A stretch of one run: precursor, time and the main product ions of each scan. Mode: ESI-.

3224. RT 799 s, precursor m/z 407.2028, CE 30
mzs <- c(112.9855, 271.2278, 272.2313, 339.2157, 340.2194)
intensities <- c(100, 100, 5, 74, 5)

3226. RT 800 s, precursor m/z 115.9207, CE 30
mzs <- c(58.0415, 68.4640, 70.0359, 71.7947)
intensities <- c(99, 100, 90, 99)

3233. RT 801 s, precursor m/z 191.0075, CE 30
mzs <- c(56.9958, 58.9589, 61.9883, 87.9253, 102.9488, 103.9201, 146.9386)
intensities <- c(11, 4, 4, 7, 100, 3, 29)

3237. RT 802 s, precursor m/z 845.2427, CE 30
mzs <- c(218.2577, 470.5067, 581.7743, 772.7126)
intensities <- c(76, 60, 64, 100)

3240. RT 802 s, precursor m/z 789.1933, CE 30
mzs <- c(163.0375, 214.8516, 272.8896, 399.0413, 623.1241, 643.1335, 772.7197, 775.4284, 789.1871)
intensities <- c(60, 60, 59, 63, 82, 100, 56, 59, 94)

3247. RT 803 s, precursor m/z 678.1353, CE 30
mzs <- c(61.9883, 78.9591, 140.0116)
intensities <- c(100, 2, 3)

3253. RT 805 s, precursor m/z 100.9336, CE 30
mzs <- c(50.1572, 55.9068, 91.0853)
intensities <- c(100, 95, 94)

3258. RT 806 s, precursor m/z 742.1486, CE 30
mzs <- c(61.9883)
intensities <- c(100)

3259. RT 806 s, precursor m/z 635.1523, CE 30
mzs <- c(61.4864, 68.6213, 75.4750, 76.7025, 76.8749, 84.0092, 97.4355, 97.4427, 98.4925, 275.4741, 393.8092)
intensities <- c(37, 46, 38, 34, 37, 100, 64, 74, 40, 43, 43)

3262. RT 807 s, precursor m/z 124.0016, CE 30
mzs <- c(50.3499, 70.6346, 74.4236, 75.7871, 85.0556, 97.4401, 118.9401)
intensities <- c(14, 16, 18, 18, 16, 100, 19)

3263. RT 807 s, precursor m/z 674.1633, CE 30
mzs <- c(57.9755, 67.9828, 84.0090, 109.0327, 130.8362, 313.6719, 422.0715, 515.3680, 589.2856)
intensities <- c(6, 26, 100, 4, 4, 4, 4, 4, 4)

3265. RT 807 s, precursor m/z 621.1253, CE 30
mzs <- c(84.0093, 124.9148, 174.9657, 309.3598, 335.7767)
intensities <- c(91, 85, 86, 100, 97)

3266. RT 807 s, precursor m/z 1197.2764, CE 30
mzs <- c(227.0458, 234.2953, 321.9142, 379.3631)
intensities <- c(85, 99, 100, 90)

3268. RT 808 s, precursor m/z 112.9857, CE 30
mzs <- c(71.0500, 73.0710)
intensities <- c(100, 84)

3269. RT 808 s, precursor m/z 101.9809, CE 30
mzs <- c(53.8725, 72.2762, 75.3173)
intensities <- c(92, 100, 89)

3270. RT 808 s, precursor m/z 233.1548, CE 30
mzs <- c(233.1064, 233.1161, 233.1548, 233.2034)
intensities <- c(1, 1, 100, 1)

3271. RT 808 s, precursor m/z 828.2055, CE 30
mzs <- c(84.0090, 103.0400, 473.2973, 483.0857, 603.1270, 623.1263, 643.1349)
intensities <- c(100, 3, 2, 2, 3, 5, 4)

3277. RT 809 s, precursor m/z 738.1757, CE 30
mzs <- c(57.9756, 84.0090, 279.2334)
intensities <- c(5, 100, 3)

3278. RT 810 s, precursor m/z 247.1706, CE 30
mzs <- c(247.1703)
intensities <- c(100)

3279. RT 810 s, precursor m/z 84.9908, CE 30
mzs <- c(55.2379, 68.9514)
intensities <- c(26, 100)

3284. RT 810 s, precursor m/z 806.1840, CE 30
mzs <- c(61.9884)
intensities <- c(100)

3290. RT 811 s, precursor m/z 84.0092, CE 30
mzs <- c(54.8132, 62.1855, 64.0333)
intensities <- c(100, 90, 97)

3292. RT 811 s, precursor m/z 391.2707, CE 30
mzs <- c(59.0137, 72.0266, 72.9931, 75.0086, 101.0244, 155.1441, 157.1608, 158.0079, 219.1703, 255.2327, 327.2695, 345.2806, 386.2436)
intensities <- c(32, 8, 65, 15, 100, 26, 9, 9, 9, 57, 12, 14, 10)

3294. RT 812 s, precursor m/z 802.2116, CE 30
mzs <- c(57.9756, 61.9626, 84.0090, 589.0691, 692.9178, 710.7821, 772.5674, 780.2729)
intensities <- c(4, 3, 100, 2, 3, 3, 4, 3)

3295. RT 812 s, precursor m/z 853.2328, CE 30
mzs <- c(62.0272, 224.7407, 523.3162, 536.2694, 687.1458, 772.3159, 833.2007, 853.2278)
intensities <- c(13, 16, 17, 17, 25, 20, 23, 100)

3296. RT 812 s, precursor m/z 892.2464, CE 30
mzs <- c(66.9733, 84.0090, 472.8873, 687.1368, 772.2159, 887.0168)
intensities <- c(5, 100, 4, 10, 6, 5)

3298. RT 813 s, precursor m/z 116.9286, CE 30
mzs <- c(59.8986, 59.9678, 60.0662, 68.8868, 74.1073, 77.9639, 79.0054, 79.8925, 86.8911, 86.9074, 93.1205, 96.9359, 98.0074, 110.8784)
intensities <- c(85, 83, 81, 100, 83, 95, 100, 87, 90, 82, 85, 79, 83, 83)

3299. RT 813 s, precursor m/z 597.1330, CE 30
mzs <- c(89.0008, 118.0841, 120.0376, 125.8541, 136.0649, 256.9801, 275.3102, 282.3235, 458.8721)
intensities <- c(77, 98, 87, 81, 87, 82, 86, 100, 94)

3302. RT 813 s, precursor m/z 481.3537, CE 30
mzs <- c(67.9613, 96.9600, 422.8705, 463.3440, 481.3516)
intensities <- c(19, 100, 3, 3, 21)

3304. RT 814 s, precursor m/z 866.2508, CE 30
mzs <- c(84.0090, 140.9097, 351.6795, 409.3297, 515.0927, 633.4163, 681.1577, 772.7007)
intensities <- c(100, 4, 4, 3, 4, 4, 4, 6)

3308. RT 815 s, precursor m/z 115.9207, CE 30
mzs <- c(51.5699, 57.8325, 68.2789, 70.6477, 97.4407, 107.3449, 108.5126)
intensities <- c(16, 18, 100, 19, 52, 20, 18)

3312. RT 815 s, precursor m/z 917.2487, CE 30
mzs <- c(68.0730, 130.9318, 202.8738, 299.9488, 361.9439, 891.2662, 917.2402)
intensities <- c(84, 83, 89, 85, 86, 87, 100)

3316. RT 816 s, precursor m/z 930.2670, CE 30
mzs <- c(67.9133, 67.9175, 69.9417, 75.8982, 84.0091, 252.3090, 414.4328, 772.7105)
intensities <- c(37, 26, 7, 9, 100, 8, 9, 12)

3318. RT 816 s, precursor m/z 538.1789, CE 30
mzs <- c(68.0690, 84.0091, 201.2575, 243.7725, 333.1166, 419.1163, 435.1536, 471.3523)
intensities <- c(3, 100, 3, 4, 3, 4, 25, 8)

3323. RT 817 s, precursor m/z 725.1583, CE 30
mzs <- c(66.0123, 72.9977, 76.9889, 88.9299, 97.8787, 185.0366, 277.9187, 493.0898, 560.7285, 725.1509)
intensities <- c(14, 14, 15, 15, 15, 20, 16, 23, 18, 100)

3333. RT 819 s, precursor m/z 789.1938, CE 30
mzs <- c(77.0505, 348.7899, 643.1328, 789.1933)
intensities <- c(13, 15, 19, 100)

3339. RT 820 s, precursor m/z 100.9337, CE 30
mzs <- c(77.2556, 87.0527, 97.4403, 98.4880)
intensities <- c(97, 97, 100, 93)

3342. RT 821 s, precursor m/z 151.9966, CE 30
mzs <- c(50.9434, 59.3101, 65.4292, 70.3217, 72.9994, 73.5510, 75.5374, 77.8429, 84.9905)
intensities <- c(30, 30, 33, 55, 30, 36, 32, 31, 100)

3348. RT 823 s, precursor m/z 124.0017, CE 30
mzs <- c(53.3488, 58.4371, 59.3620, 89.3183, 115.8473)
intensities <- c(80, 91, 75, 100, 75)

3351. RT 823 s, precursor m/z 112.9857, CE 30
mzs <- c(59.4424, 62.9938, 72.9267, 97.6669)
intensities <- c(90, 97, 95, 100)

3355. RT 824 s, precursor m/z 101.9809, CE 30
mzs <- c(53.1003, 57.0537, 60.4564, 83.6020, 90.0995, 91.1366, 91.8427)
intensities <- c(100, 97, 97, 96, 97, 98, 97)

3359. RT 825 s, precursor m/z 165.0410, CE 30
mzs <- c(74.9908, 93.0013, 118.8638, 121.0295, 121.0661, 125.8736, 149.0093, 165.0413)
intensities <- c(5, 5, 4, 4, 5, 4, 100, 25)

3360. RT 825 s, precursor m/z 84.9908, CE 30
mzs <- c(57.2411, 62.2838, 63.7992, 70.6241)
intensities <- c(93, 96, 100, 96)

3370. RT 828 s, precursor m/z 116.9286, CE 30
mzs <- c(60.0742, 74.7590, 86.0787)
intensities <- c(80, 100, 89)

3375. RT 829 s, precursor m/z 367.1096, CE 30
mzs <- c(68.9029, 84.0091, 99.9259, 115.9205, 166.9316, 235.1071, 282.0912, 315.0908, 323.1213, 367.1081)
intensities <- c(18, 100, 31, 11, 37, 5, 6, 43, 28, 58)

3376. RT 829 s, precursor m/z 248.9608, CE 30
mzs <- c(51.0327, 99.6392, 112.9856, 156.6096)
intensities <- c(5, 5, 100, 6)

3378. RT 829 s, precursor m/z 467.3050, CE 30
mzs <- c(67.9362, 67.9403, 96.9600, 98.9558, 164.9946, 165.9269, 208.0405, 225.1583, 260.2391, 342.1808, 356.6634, 431.3271, 449.9469, 467.3079)
intensities <- c(43, 29, 13, 12, 9, 9, 9, 9, 11, 10, 11, 10, 10, 100)

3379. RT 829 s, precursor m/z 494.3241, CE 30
mzs <- c(61.9884, 96.9600, 152.9959)
intensities <- c(100, 2, 3)

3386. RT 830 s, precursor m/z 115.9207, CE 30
mzs <- c(55.5052, 71.9822, 74.8808, 77.3168, 97.4427, 101.0936, 103.4511)
intensities <- c(78, 81, 65, 74, 100, 72, 76)

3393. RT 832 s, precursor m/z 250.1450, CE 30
mzs <- c(250.0906, 250.1447, 250.1989)
intensities <- c(1, 100, 1)

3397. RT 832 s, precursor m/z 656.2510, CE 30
mzs <- c(72.9156, 72.9201, 73.0312, 121.0291, 134.8878, 243.2540, 469.3777, 573.1679, 631.0604, 656.2510)
intensities <- c(2, 5, 1, 1, 1, 1, 1, 2, 1, 100)

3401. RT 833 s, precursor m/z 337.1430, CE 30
mzs <- c(59.0198, 62.9844, 65.9047, 146.9381, 220.9789)
intensities <- c(83, 75, 100, 98, 81)

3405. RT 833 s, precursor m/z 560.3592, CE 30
mzs <- c(60.9223, 61.9885, 84.0090, 163.0769, 475.3436)
intensities <- c(3, 15, 100, 7, 47)

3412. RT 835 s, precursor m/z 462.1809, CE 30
mzs <- c(84.0091, 174.8477, 221.8719, 273.1627)
intensities <- c(100, 7, 6, 7)

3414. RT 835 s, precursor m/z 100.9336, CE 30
mzs <- c(55.8008, 56.2426, 65.8757, 69.0456, 75.3762, 79.9691, 98.6144)
intensities <- c(100, 83, 95, 89, 96, 83, 87)

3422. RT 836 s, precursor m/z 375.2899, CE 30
mzs <- c(375.1917, 375.2119, 375.2904, 375.3902)
intensities <- c(1, 1, 100, 1)

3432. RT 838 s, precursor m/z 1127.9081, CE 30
mzs <- c(213.9386, 303.6737, 364.2748, 375.2908, 376.2951, 545.3727, 751.6103, 752.6077, 772.6443)
intensities <- c(2, 2, 2, 100, 8, 2, 35, 5, 3)

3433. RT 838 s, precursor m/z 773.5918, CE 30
mzs <- c(222.7955, 236.0607, 375.2910, 376.2948, 390.0043, 661.1151, 773.5922)
intensities <- c(4, 3, 100, 10, 3, 3, 84)

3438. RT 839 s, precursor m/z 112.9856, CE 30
mzs <- c(67.9326, 68.3994, 70.1678, 74.6398, 97.4382, 97.4434)
intensities <- c(24, 100, 22, 20, 41, 23)

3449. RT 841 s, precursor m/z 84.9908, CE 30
mzs <- c(55.0647)
intensities <- c(100)

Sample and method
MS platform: Thermo Scientific Q Exactive Plus
